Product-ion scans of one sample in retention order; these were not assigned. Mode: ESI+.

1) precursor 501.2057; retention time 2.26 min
498.1432 100
185.0797 53
499.1569 35
124.9938 24
453.1280 22
115.0392 20
431.2624 18
127.0371 18
154.0604 17
187.0793 17
261.1011 17
402.2365 16
407.7062 16
432.1258 16
463.2060 16
352.8724 16
498.0154 15
499.6572 15
157.0292 14
193.9926 14
340.0950 14
351.0967 14
423.2359 14
171.0241 14
186.0826 14
203.1427 14
407.1162 14
408.1145 14

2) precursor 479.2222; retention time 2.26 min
209.0807 100
281.1002 83
227.0906 81
185.0809 81
299.1123 36
194.0574 35
197.0807 28
153.0543 28
311.1108 26
317.1211 26
251.0917 23
182.0582 21
221.0791 20
178.0640 19
263.0916 17
210.0832 16
228.0975 16
133.0483 14
198.0855 12
179.0334 12
293.1038 11
167.0683 10
186.0854 10
125.0578 10
195.0633 10
205.0478 9
206.0549 9
282.1027 9

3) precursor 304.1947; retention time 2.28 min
205.0963 100
287.1373 73
188.0700 55
159.0914 43
144.0804 18
132.0811 18
206.1008 17
130.0638 17
288.1423 16
118.0662 11
259.1466 9
115.0523 8
170.0599 8
142.0642 8
285.2764 7
120.0786 6
127.0869 6
240.1295 6
146.0595 6
189.0737 6
269.1339 6
116.0680 6
117.0577 6
131.0666 6
160.0944 6
258.1592 6
302.1236 5
133.0839 5

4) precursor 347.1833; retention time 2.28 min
215.0997 100
187.1080 65
211.0740 63
185.0806 48
247.1293 41
265.1220 40
153.0542 33
201.1233 32
275.1139 32
328.2058 32
312.1295 31
327.2037 26
251.1034 25
254.0806 25
188.1094 25
212.0850 25
253.0879 24
293.1191 21
216.1034 20
282.1851 20
269.1126 19
132.0977 19
285.1723 18
203.0799 18
228.0891 18
133.0836 17
105.0332 14
344.2013 14

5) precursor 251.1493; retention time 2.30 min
217.1074 100
218.1052 42
219.9709 32
91.0571 31
119.0509 30
158.9661 29
155.0748 27
130.0500 26
223.0901 26
103.0490 25
125.0183 25
173.1263 25
205.0914 25
210.0299 25
216.1189 25
220.0803 25
98.0569 24
120.0662 24
131.0691 24
212.0373 24
247.1277 24
145.0768 23
187.0031 23
153.0236 22
174.0878 22
198.1548 22
203.1484 22
230.0362 22

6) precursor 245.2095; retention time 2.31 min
132.1010 100
211.1321 46
193.1197 33
199.1803 28
151.1111 23
207.1410 21
200.1800 19
109.0642 18
135.0813 16
170.1289 13
153.0908 12
99.0458 11
169.1245 11
129.0992 11
143.1054 11
197.1122 11
136.0755 10
153.0704 10
198.0429 10
138.1049 10
149.9889 10
210.0673 10
95.0812 9
124.0885 9
149.0966 9
187.1092 9
241.0238 9
127.0787 9

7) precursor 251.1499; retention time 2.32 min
197.0173 100
141.0719 97
176.0345 93
176.0583 83
230.1599 83
173.0243 79
203.0747 79
204.1363 79
223.1554 79
232.0918 79
165.0702 76
167.0238 76
228.9519 76
233.1316 76
237.0246 76
144.0560 72
175.0806 69
222.1200 69
151.0769 66
169.1208 66
207.1181 66
234.0858 66
110.0698 52

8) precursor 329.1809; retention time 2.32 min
136.0745 100
149.0601 43
229.1543 23
91.0552 17
166.0821 16
137.0796 15
105.0344 13
327.1674 12
120.0509 9
118.0615 8
228.1595 8
119.0487 8
185.1632 8
224.0980 7
308.8877 7
296.1309 7
175.0624 6
262.1494 6
279.0873 6
283.1440 6
128.0488 6
147.0449 6
166.9789 6
253.1338 6
265.1422 6
312.1306 6
107.0492 6
154.0954 6

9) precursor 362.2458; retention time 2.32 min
163.0744 100
213.1586 36
105.0339 32
360.2137 26
305.1537 22
359.7281 19
164.0782 14
230.1146 12
150.0597 12
129.1006 11
142.0844 11
341.2050 10
132.0896 10
344.1756 10
185.1645 9
347.1623 9
110.0696 8
126.0542 8
136.0762 8
158.1124 8
344.6920 8
356.8651 8
359.1035 8
151.0427 8
280.0947 8
338.1963 8
360.0197 8
91.0533 7

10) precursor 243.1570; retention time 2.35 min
197.1286 100
132.1021 74
241.1405 57
153.0916 19
211.1334 15
144.1008 12
198.1297 11
133.1049 10
141.0672 10
165.0473 6
169.1227 6
95.0524 5
160.1088 5
210.9299 5
226.1238 5
123.0850 5
169.0950 5
191.1095 5
151.0731 5
174.0327 5
113.0581 5
184.9695 5
227.1414 5
99.0399 5
193.1256 5
109.1018 4
173.1316 4
214.1068 4

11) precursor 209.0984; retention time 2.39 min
149.0584 100
149.0937 71
123.0814 69
167.1074 47
169.1182 42
153.0942 41
109.0637 40
207.1381 35
95.0851 33
168.1087 33
161.1360 32
189.1259 32
207.0940 31
166.0296 30
190.0608 30
96.0998 30
161.0601 29
151.1503 26
165.0549 26
168.0881 26
194.0840 25
129.0701 24
105.0019 23
165.0881 23
138.0488 22
151.0802 22
166.1347 22
170.0841 22

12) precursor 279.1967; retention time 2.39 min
120.0806 100
103.0544 29
121.0841 16
132.1002 12
259.0317 12
243.1641 10
186.0554 8
200.0852 8
233.1634 8
204.0733 7
105.0712 7
221.0752 7
257.0334 7
234.1617 7
118.0637 6
128.0556 6
216.1247 6
222.9980 6
117.0547 6
141.0555 6
149.0869 6
197.0787 6
201.0454 6
119.0118 6
168.1319 6
184.0862 6
227.0904 6
110.0696 6

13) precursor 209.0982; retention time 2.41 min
207.0989 100
123.0804 83
149.0970 63
207.1351 63
119.0856 53
131.0838 51
179.1409 47
149.0588 40
165.1256 37
207.2155 36
172.1023 35
123.0453 33
151.1444 31
163.0761 31
193.1240 31
194.9992 31
147.0762 29
167.0277 29
191.0709 29
95.0850 28
105.0351 28
113.0602 28
137.0950 28
145.1056 28
151.0745 28
167.1023 28
117.0698 27
125.9895 27

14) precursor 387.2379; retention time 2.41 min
207.1371 100
371.2260 61
189.1269 28
208.1410 24
149.0971 19
123.0797 19
133.0879 18
95.0831 14
372.2285 14
161.1317 11
177.1124 11
254.1480 10
221.1396 10
274.1238 9
105.0686 9
113.0582 9
119.0836 9
179.1438 8
135.1159 8
155.0806 8
163.1135 8
265.1669 7
327.1946 7
177.1364 6
370.1862 6
172.1180 5
139.0787 5
203.1399 5

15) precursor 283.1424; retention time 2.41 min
281.1328 100
265.1422 20
259.0245 16
183.0464 14
189.0863 13
205.0882 13
193.1212 12
198.1017 12
222.0786 12
139.1115 12
153.1270 12
211.0657 12
108.0969 11
193.0819 11
231.1051 11
261.0762 11
136.0842 11
193.0384 11
212.1387 11
243.0296 11
109.0623 10
129.0023 10
130.0531 10
139.0740 10
141.0580 10
143.1149 10
207.1096 10
211.0945 10

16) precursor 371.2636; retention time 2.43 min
133.0869 100
177.1123 44
134.0891 16
221.1372 14
283.1703 14
327.1997 10
178.1142 8
239.1477 8
266.1696 6
270.0863 6
175.0932 6
369.1748 6
353.2137 5
329.2034 5
265.1657 5
171.0397 5
209.0571 5
346.9883 5
196.1142 4
154.0510 4
251.1574 4
141.0530 4
354.1734 4
369.1386 4
214.1202 4
267.1469 4
186.1232 4
235.1305 4

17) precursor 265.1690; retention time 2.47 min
193.0855 100
247.1320 45
111.0443 44
187.1120 35
229.1199 33
131.0861 31
251.0867 29
109.0644 28
189.0901 28
159.0778 26
211.1150 26
145.0996 25
161.0955 24
147.0793 24
205.1214 23
175.0748 23
227.0737 21
105.0699 20
249.1158 20
194.0936 19
159.1185 17
128.0623 17
217.1209 16
185.1279 16
207.0964 15
219.1361 15
121.0649 15
155.1085 15

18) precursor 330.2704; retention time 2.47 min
149.0593 100
171.1490 80
199.1439 56
213.1608 31
185.1633 21
150.0595 17
105.0350 16
132.1019 16
217.1546 15
172.1520 14
173.1292 13
231.1718 11
106.0354 11
236.0734 10
176.0582 9
235.1212 9
107.0554 9
144.0560 9
232.0551 9
279.0341 9
151.0696 8
285.1184 8
288.1818 8
296.1284 8
310.0174 8
314.1587 8
195.1018 8
245.0783 8

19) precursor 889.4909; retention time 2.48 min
265.1436 100
445.2060 49
266.1469 21
189.0944 19
283.1545 15
193.0852 11
247.1336 9
217.0435 8
579.1662 8
650.6535 8
183.0813 8
509.2911 8
856.2219 7
91.0589 7
185.0911 7
330.1455 7
443.1774 7
86.9122 6
204.0988 6
207.1152 6
317.0410 6
319.0906 6
326.1802 6
346.1479 6
391.1166 6
421.1603 6
540.1683 6
544.5626 6

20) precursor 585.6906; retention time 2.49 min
337.0962 100
110.0704 90
325.1572 81
129.1008 78
221.0789 75
159.1133 67
298.1359 65
106.0476 62
583.6973 62
554.3057 59
352.1631 58
201.1186 57
126.0579 55
253.0916 55
530.3001 55
187.1064 54
217.0850 52
283.1544 51
483.2615 51
458.2234 46
537.5512 46
365.1498 45
583.9182 45
171.0500 43
385.2561 43
413.2493 43
422.2709 43
199.0673 42

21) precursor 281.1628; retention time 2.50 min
265.1388 100
205.1199 55
193.0604 52
247.1332 47
187.1118 42
115.0413 41
120.0807 41
279.1175 40
161.0586 36
217.0405 36
141.0694 34
236.0795 34
248.0975 34
273.0450 34
160.9829 33
218.1287 33
105.0345 31
155.0685 31
268.0738 31
176.0740 30
205.0515 30
208.0606 30
238.1302 30
238.1585 30
251.0817 30
115.0093 29
153.0531 29
185.1046 29

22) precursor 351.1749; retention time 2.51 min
349.2450 100
202.0544 84
205.1120 69
290.1664 69
207.1155 63
120.0761 61
335.1680 59
141.1025 53
141.1639 53
278.8281 53
193.0666 51
242.1053 51
278.1579 49
121.0835 47
136.0748 47
303.8447 47
97.0279 45
313.1972 45
335.0588 45
161.0964 43
171.1566 43
184.0726 43
218.1345 43
235.1079 43
255.1274 43
305.1771 43
349.1782 43
157.1362 41

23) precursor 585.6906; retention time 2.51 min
129.0998 100
149.0601 64
365.1370 61
116.0718 58
257.1385 58
186.1257 55
283.1570 55
366.1358 52
424.2784 48
189.0883 47
382.8635 47
532.1985 47
582.7607 47
414.7336 45
447.2426 45
482.2492 45
486.2488 45
281.1411 44
332.6610 44
349.1561 44
516.2698 44
134.0491 42
146.0891 42
469.6555 42
490.6643 42
496.1177 42
504.2792 42
550.7371 42

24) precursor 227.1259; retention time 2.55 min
225.1106 100
225.1489 35
120.0826 30
149.0589 28
113.0189 27
191.1084 26
207.0533 26
189.0440 25
208.1322 20
183.0732 19
139.0751 18
141.0435 18
209.0512 18
117.0418 17
126.0407 17
135.0470 17
142.9736 17
105.0714 17
120.0509 16
161.0611 16
189.0943 16
91.0532 15
106.0353 15
198.1016 15
206.0920 15
211.0424 15
129.0406 15
162.1277 15

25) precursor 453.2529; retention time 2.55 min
451.2140 100
276.1366 31
120.0798 30
225.1092 25
391.1952 23
450.8282 22
243.2390 18
259.1053 18
120.0530 18
217.1255 18
422.2668 18
187.1064 17
279.1337 17
185.1181 16
204.1262 16
226.1145 16
265.0806 16
360.1516 16
118.0722 16
189.0533 16
209.0771 16
221.0544 16
332.0412 16
110.0719 15
285.0781 15
338.0974 15
362.6804 15
431.1754 15

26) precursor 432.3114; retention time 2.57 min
415.2532 100
177.1135 31
416.2529 27
133.0855 25
221.1388 15
371.2304 13
233.1528 12
227.0930 12
415.1306 11
241.0608 10
265.1606 10
327.1974 10
279.1038 9
300.1906 9
276.1388 9
397.8339 9
190.1320 8
228.1282 8
417.2587 8
118.0852 8
223.0573 8
285.1150 8
397.2472 8
401.8137 8
415.1874 8
201.1113 7
208.0348 7
211.0638 7

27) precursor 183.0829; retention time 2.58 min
123.0442 100
155.0705 53
140.0469 37
95.0490 10
156.0730 7
124.0481 6
181.0505 5
97.0279 4
97.9684 4
125.0572 3

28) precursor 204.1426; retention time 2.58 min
158.1169 100
159.1226 35
143.1069 31
202.1795 24
132.1012 17
144.1099 8
165.0855 6
134.1036 6
195.0769 6
163.0735 6
175.0598 6
142.0868 6
168.1129 6
169.1234 6
133.0614 5
160.1201 5
161.0934 5
121.9779 5
161.1318 5
187.1064 5
95.0850 5
133.1016 5

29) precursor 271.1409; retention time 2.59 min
211.0754 100
211.0037 95
183.0786 87
269.1192 84
226.0877 76
213.1099 73
240.0678 73
248.0318 70
228.1703 68
165.1290 65
186.0716 65
99.0428 62
120.0814 62
154.9778 62
172.0788 62
237.0613 62
249.8828 62
111.0753 59
129.0542 59
179.1559 59
185.0451 59
259.1736 59
261.0881 59
149.0965 57
153.0703 57
179.0494 57
199.0795 57
229.2106 57

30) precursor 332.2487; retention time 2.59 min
149.0593 100
173.1287 59
201.1240 36
219.1331 14
105.0327 12
209.1490 11
150.0636 10
317.1756 8
307.2021 8
148.1149 7
152.1125 7
207.1381 7
322.1525 7
133.0603 7
151.0745 7
178.0266 7
224.8099 7
230.1003 7
110.0696 7
132.0782 7
157.0167 6
167.0681 6
219.0930 6
220.1321 6
246.0692 6
120.0836 6
127.0742 6
135.0170 6

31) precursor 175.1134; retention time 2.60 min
157.0848 100
111.0793 28
139.0751 24
114.9725 10
131.0519 10
166.0629 10
124.8560 9
138.0232 9
147.0835 9
152.0242 9
130.0938 8
159.0902 8
160.0509 8
119.0845 8
129.0886 8
112.0330 8
173.1028 7
115.1117 7
130.0206 7
158.0024 7
147.1196 6
158.0896 5

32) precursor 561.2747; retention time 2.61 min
387.1319 100
213.0444 44
231.0541 33
388.1349 33
195.0316 32
389.1384 12
271.0937 11
405.1494 10
181.0464 9
120.0785 9
343.0955 8
390.1567 8
232.0560 7
475.2497 7
528.2815 7
249.0683 7
454.5513 7
362.1166 7
447.2598 7
199.1469 7
326.0881 7
159.0839 6
95.0134 6
476.6971 6
558.6374 6
107.0513 6
302.2112 6
486.2605 6

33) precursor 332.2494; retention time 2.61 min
149.0598 100
201.1241 24
105.0334 18
173.1277 12
277.1211 12
103.0490 11
228.1951 10
209.1146 8
150.0639 8
178.0929 8
299.2033 8
187.1364 7
163.0431 7
136.0726 7
187.0820 7
166.0347 7
197.0469 7
205.1570 7
313.2572 7
129.0543 6
174.0589 6
179.0841 6
202.0730 6
223.1703 6
259.1609 6
286.1031 6
135.0748 6
157.0890 6

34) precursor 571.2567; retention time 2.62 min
181.0492 100
337.1269 21
319.1190 18
140.0517 17
337.1576 17
569.2019 15
167.0703 14
110.0363 14
110.0747 13
338.1243 13
322.6560 13
365.1381 13
343.0995 13
153.0518 12
344.1017 12
337.1046 11
566.2198 11
136.0772 10
329.1483 10
428.1711 10
341.1121 10
456.7838 10
557.2661 10
233.0882 10
125.0961 9
161.0915 9
195.0408 9
221.1078 9

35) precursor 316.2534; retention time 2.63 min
149.0586 100
105.0335 61
157.1334 49
185.1284 37
205.0986 32
159.0917 23
301.1559 20
203.1388 15
118.0645 12
146.0594 12
188.0696 12
245.1812 11
186.1272 10
204.1415 9
117.0589 8
106.0386 8
142.0655 8
292.0971 8
111.1193 7
124.0442 7
194.1228 7
240.0926 7
242.1086 7
279.1387 7
228.0322 7
179.0335 7
227.0814 7
235.0787 7

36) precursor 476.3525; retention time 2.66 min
459.2798 100
133.0863 24
177.1118 18
460.2833 16
221.1383 8
265.1645 5
309.1904 4
415.2537 4
371.2260 4

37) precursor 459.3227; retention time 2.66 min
133.0857 100
177.1117 82
221.1389 29
371.2272 16
415.2549 16
178.1144 16
175.0923 11
309.1891 10
327.1960 10
353.2195 9
265.1630 9
267.1587 8
195.1200 7
283.1748 7
134.0903 6
227.1682 6
372.2331 6
251.1246 6
416.2619 5
129.1005 5
179.0175 5
263.1516 5
397.2426 5
419.2162 5
120.0618 5
211.0771 5
183.1136 4
329.1023 4

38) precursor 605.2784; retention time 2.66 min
443.2343 100
249.1156 92
365.1343 67
602.2156 66
250.1189 64
602.7079 62
156.0763 52
269.1231 45
217.0771 42
119.8353 40
444.2372 40
469.2034 39
297.1480 38
267.1529 36
554.0366 36
603.3411 36
291.1173 34
285.1184 33
516.6044 33
597.2836 31
130.0546 30
547.0479 30
174.0615 29
215.1466 29
304.1846 29
422.6551 29
581.9980 29
208.0549 28

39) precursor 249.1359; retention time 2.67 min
187.0746 100
159.0817 72
189.0893 56
131.0500 51
145.0620 49
231.1033 47
204.0778 44
157.0656 42
115.0531 41
116.0610 36
160.0520 31
141.0683 31
128.0619 28
171.0783 28
205.0837 28
144.0534 27
191.1072 25
218.0924 25
221.1195 25
149.0933 24
203.0741 24
173.0598 24
173.0960 23
233.1154 22
129.0712 22
161.0979 21
216.0779 21
143.0482 20

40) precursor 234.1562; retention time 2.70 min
217.1070 100
173.0812 30
218.1113 12
155.0695 12
199.0955 8
111.0433 8
214.0674 6
174.0820 4

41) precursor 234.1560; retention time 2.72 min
217.1069 100
173.0806 43
155.0700 22
218.1130 16
219.1048 12
216.0994 7
174.0851 7
111.0449 6
200.1002 6
199.0966 5
129.0520 4
173.1354 4
223.0697 4
133.0993 3
151.0709 3
214.0684 3
213.8914 3
222.0963 3

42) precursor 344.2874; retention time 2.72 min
185.1645 100
163.0743 74
213.1608 70
245.1867 50
164.0802 42
105.0327 41
181.0492 33
199.1819 19
186.1675 18
231.1696 18
236.0735 15
193.0438 14
246.1128 12
140.0454 11
199.9839 10
143.1101 9
211.1391 9
133.1085 9
342.2336 9
138.0316 9
183.1107 9
241.0873 9
109.0395 8
177.0410 8
184.1563 8
189.0835 8
265.1908 8
127.0764 8

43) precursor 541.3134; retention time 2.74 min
181.0482 100
343.0982 67
498.4724 59
507.4932 51
277.1163 48
486.4708 40
517.7936 40
139.9899 37
508.0144 37
344.1126 36
530.6403 36
385.0883 35
458.2467 35
480.4813 35
483.2616 35
498.9888 35
499.4850 35
526.2934 35
524.1745 33
249.1184 32
263.1032 32
271.1423 32
277.9093 32
321.1354 32
473.1678 32
111.0397 31
120.0792 31
121.0682 31

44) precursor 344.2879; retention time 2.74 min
163.0756 100
105.0325 27
185.1655 23
213.1581 15
164.0779 14
181.0485 14
183.1109 10
227.1754 9
132.1018 9
245.1821 8
199.0641 8
325.0932 8
138.0301 7
159.1014 7
264.1072 7
293.1956 7
115.0520 7
330.1816 7
155.0645 6
236.0765 6
129.0994 6
186.1666 6
309.1777 6
279.0640 6
140.0511 6
143.1029 6
145.0983 6
179.1000 6

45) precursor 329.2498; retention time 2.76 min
149.0601 100
301.1060 30
327.1752 25
226.1801 19
105.0331 18
311.1936 18
139.0716 18
165.0242 18
258.1343 17
111.0774 16
135.0839 16
250.1222 16
133.0304 15
174.8283 15
187.1037 15
251.1352 15
251.1710 15
327.1476 15
116.0715 14
165.1264 14
237.1530 14
250.0807 14
302.0952 14
127.0495 13
139.1114 13
149.0941 13
249.1227 13
273.1270 13

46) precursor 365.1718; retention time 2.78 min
167.0698 100
197.0843 34
345.1361 34
333.1331 33
105.0318 31
250.1469 28
301.1088 24
123.0414 22
299.0877 22
168.0562 22
201.0736 22
313.1046 22
148.0835 21
163.0746 21
363.2146 21
167.1202 20
193.0809 20
279.1570 20
311.1843 20
331.1905 20
92.0044 19
151.0989 19
199.1806 19
258.0641 19
258.0865 19
291.1429 19
295.1771 19
324.0897 19

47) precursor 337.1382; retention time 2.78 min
177.0997 100
120.0802 83
335.1460 38
205.0992 29
121.0814 27
189.1227 25
132.0979 21
280.0814 21
110.0696 20
188.0732 20
309.1009 20
155.0744 19
335.1729 19
98.9746 18
303.0829 18
169.1260 17
251.1290 17
318.0848 17
199.1188 17
223.1020 17
325.1357 17
132.0759 16
181.0932 16
258.0935 16
284.1255 16
299.8860 16
321.2003 16
335.2119 16

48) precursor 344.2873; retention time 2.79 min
213.1595 100
185.1649 98
181.0488 64
163.0750 39
231.1702 27
186.1666 17
105.0329 11
214.1626 10
164.0784 8
325.0891 8
132.0999 7
199.0592 6
297.1934 5
232.1725 4
145.0497 4
155.0706 4
97.0274 3
293.1798 3

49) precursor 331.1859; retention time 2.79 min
149.0582 100
287.1263 78
255.1029 58
285.1113 53
151.0742 51
313.1420 48
189.0909 43
105.0346 40
150.0624 33
137.0596 33
288.1269 24
197.0573 23
211.0767 23
182.0691 20
256.1071 20
163.0743 18
128.0616 18
152.0654 18
181.0620 18
129.0689 17
253.1237 16
227.0693 16
166.0731 15
301.1406 14
143.0459 13
207.1037 13
213.0867 12
169.0665 11

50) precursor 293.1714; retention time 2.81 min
233.0684 100
277.0956 51
189.0438 45
251.0796 30
285.1602 23
161.0651 22
227.1016 21
210.1104 20
188.1011 20
274.1707 19
145.0169 17
207.0552 17
196.0857 16
271.1293 16
139.0488 15
174.0708 15
166.0900 14
249.1147 14
259.0822 13
100.9908 10
163.0275 9
278.0942 9
131.0541 9
291.1178 9
231.0535 9
253.0795 9
286.1413 9
122.9394 8

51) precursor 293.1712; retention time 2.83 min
233.0713 100
189.0433 80
277.0957 57
207.0540 54
274.1683 52
205.0869 45
177.1098 38
285.1615 37
263.1542 35
251.0791 33
260.1700 30
251.0061 29
152.0658 27
291.1143 24
98.9765 23
215.1303 21
284.6922 21
134.0645 21
139.1068 20
161.0200 20
227.1055 20
291.2039 20
112.9946 18
139.0528 18
166.0904 18
111.0439 18
137.0973 18
153.0531 18

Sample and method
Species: Homo sapiens
Acquired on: maXis
Study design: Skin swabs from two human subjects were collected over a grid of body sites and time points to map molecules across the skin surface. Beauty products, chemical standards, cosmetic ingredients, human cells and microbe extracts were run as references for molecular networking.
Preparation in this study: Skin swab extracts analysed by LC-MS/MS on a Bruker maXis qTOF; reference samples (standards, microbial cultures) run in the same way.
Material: skin swab
Project: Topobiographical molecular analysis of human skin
